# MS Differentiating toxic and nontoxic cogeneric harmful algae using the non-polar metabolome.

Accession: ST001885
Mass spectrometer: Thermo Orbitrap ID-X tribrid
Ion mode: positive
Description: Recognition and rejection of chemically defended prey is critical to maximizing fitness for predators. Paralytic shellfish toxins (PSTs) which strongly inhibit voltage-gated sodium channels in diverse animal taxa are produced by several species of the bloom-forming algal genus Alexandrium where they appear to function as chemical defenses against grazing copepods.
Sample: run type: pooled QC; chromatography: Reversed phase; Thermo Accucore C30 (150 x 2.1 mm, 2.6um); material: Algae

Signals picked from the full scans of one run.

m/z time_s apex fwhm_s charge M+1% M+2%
864.838 567 4.2e6 3 1 59 18
880.869 567 1.3e6 3 1 66 17
1155.950 567 1.1e6 8 1 88 34
815.747 567 1.0e6 3 1 58 18
894.885 567 9.5e5 3 1 70 14
934.916 567 8.1e5 3 1 72 24
948.932 567 6.9e5 3 1 69 15
1303.058 567 6.9e5 5 1 93 43
1221.073 568 8.1e5 7 1 84 35
1235.089 568 6.5e5 8 1 87 34
1126.995 569 1.5e6 5 - - -
1050.964 569 1.1e6 4 1 68 21
1081.935 569 9.2e5 5 1 81 33
1016.958 569 6.1e5 7 1 77 36
911.804 570 4.3e6 3 1 64 21
1795.663 570 1.0e6 2 1 117 83
1147.058 570 9.2e5 5 1 79 47
1107.950 570 8.0e5 4 1 90 -
1002.943 570 7.3e5 7 1 74 -
1173.073 570 7.1e5 4 1 81 43
806.796 570 2.1e6 3 1 60 19
1048.948 570 9.0e5 4 1 58 -
1034.927 570 7.0e5 3 1 70 28
1161.073 570 6.8e5 5 1 113 51
1022.932 570 6.8e5 3 1 97 -
1187.089 570 6.0e5 3 1 73 31
885.789 570 5.4e5 4 1 52 -
950.911 571 1.7e6 4 1 51 18
964.927 571 1.0e6 4 1 72 21
1229.042 571 5.6e5 4 1 119 51
982.880 572 2.6e6 6 1 67 22
1359.266 572 1.3e6 3 1 86 48
668.634 572 1.2e6 4 1 44 -
458.420 572 9.1e5 167 - - -
1958.838 572 7.0e5 3 1 71 -
1969.834 572 5.8e5 2 1 148 -
1421.282 572 5.7e5 3 1 97 72
1179.025 573 4.5e6 4 1 83 34
1129.010 573 2.4e6 4 1 93 -
770.681 573 1.9e6 3 1 60 13
371.316 573 1.7e6 44 1 24 -
1205.042 573 1.6e6 3 1 95 40
279.159 573 1.3e6 144 1 19 -
1307.235 573 1.0e6 3 1 115 46
338.342 573 6.9e5 144 - - -
1333.250 573 6.8e5 4 1 100 50
464.373 573 6.0e5 144 - - -
1183.981 573 5.9e5 4 1 56 28
1293.219 573 3.0e6 3 1 98 48
836.728 573 2.8e6 3 1 66 20
369.352 573 1.6e6 4 1 30 -
1100.979 574 2.4e6 3 1 80 -
1267.203 574 1.3e6 3 1 96 46
984.896 574 1.2e6 3 1 71 17
1078.974 575 2.1e6 3 1 81 34
1092.989 575 1.9e6 3 1 74 30
1028.958 575 1.8e6 4 1 79 31
1013.851 575 1.5e6 3 1 72 27
1042.974 575 1.4e6 4 1 78 36
963.835 575 9.9e5 3 1 70 26
892.870 576 9.6e5 4 1 67 22
838.823 576 3.1e6 3 1 62 19
1175.089 576 1.7e6 4 1 96 37
908.901 576 7.0e5 3 1 52 19
1109.966 577 1.5e6 4 1 82 30
1189.104 577 1.2e6 4 1 89 39
1078.995 577 1.2e6 3 1 73 25
1131.026 578 4.2e6 4 1 84 30
1076.979 578 1.2e6 4 1 79 -
1135.982 578 7.2e5 4 1 78 27
1201.105 578 7.1e5 3 1 83 28
886.838 578 1.1e6 4 1 66 19
1215.120 578 5.4e5 4 1 84 39
1102.995 579 6.7e5 5 - - -
1050.964 579 5.6e5 4 1 73 29
1018.974 579 2.6e6 3 1 74 28
1257.073 579 6.3e5 4 1 82 37
448.327 579 5.7e5 144 1 26 -
1004.958 580 3.4e6 3 1 71 25
939.835 580 1.9e6 3 1 75 26
978.943 580 7.8e5 4 1 78 27
992.958 580 7.0e5 3 1 80 27
1241.021 581 1.1e6 3 1 92 40
1030.974 581 6.9e5 4 1 72 26
1403.328 583 2.6e6 3 1 113 54
1036.927 583 8.1e5 4 1 65 27
986.911 583 6.5e5 6 1 64 22
996.932 584 1.5e6 3 1 78 25
1159.057 584 5.7e5 4 1 72 -
1377.312 584 1.7e6 3 1 98 50
1088.958 584 1.1e6 3 1 77 29
1203.120 584 8.1e5 4 1 83 39
1137.997 584 7.7e5 4 1 83 34
1217.136 585 6.5e5 4 1 77 38
866.854 585 1.3e6 4 1 67 21
1105.010 585 9.7e5 4 1 81 -
1334.270 585 8.6e5 3 1 99 47
1351.297 585 7.3e5 3 1 94 57
988.927 588 1.8e6 4 1 65 19
1032.989 588 3.5e6 4 1 77 28
1047.005 588 2.5e6 4 1 74 25
967.866 588 2.2e6 4 1 72 25
936.896 589 2.5e6 3 1 55 21
1119.020 595 2.4e6 4 1 79 33
990.942 596 6.3e5 3 1 61 25
1301.166 611 7.5e5 4 1 99 50
800.604 654 1.3e6 2 1 50 -
493.408 695 1.7e6 144 - - -
413.266 696 3.4e6 107 - - -
301.141 699 1.5e6 108 - - -
414.270 700 9.6e5 106 1 12 -
393.297 700 5.5e5 92 - - -
876.802 704 1.1e6 3 1 73 19
800.604 704 3.0e6 2 1 47 14
814.619 704 2.8e6 2 1 48 14
430.914 704 1.7e6 8 - - -
922.786 704 1.5e6 3 1 59 -
498.901 704 1.4e6 8 1 7 3
822.755 704 1.4e6 3 1 53 13
702.864 704 1.1e6 8 1 18 6
848.770 704 1.1e6 3 1 61 -
770.851 704 1.0e6 7 1 10 3
850.786 704 1.0e6 3 1 58 -
894.755 704 9.9e5 3 1 72 -
838.838 704 9.8e5 7 - - -
896.770 704 9.2e5 4 1 59 14
634.876 704 9.2e5 7 1 10 5
786.588 704 9.0e5 3 1 42 -
772.573 704 8.7e5 2 1 46 -
868.739 704 8.7e5 3 1 67 12
968.770 704 6.8e5 4 1 89 13
226.951 706 1.9e6 7 1 4 -
566.889 706 1.3e6 7 - - -
362.926 706 9.1e5 8 - - -
906.826 706 6.0e5 7 1 17 -
772.572 712 7.3e5 7 - - -
800.604 714 2.3e6 7 1 53 16
814.619 714 1.3e6 7 1 51 15
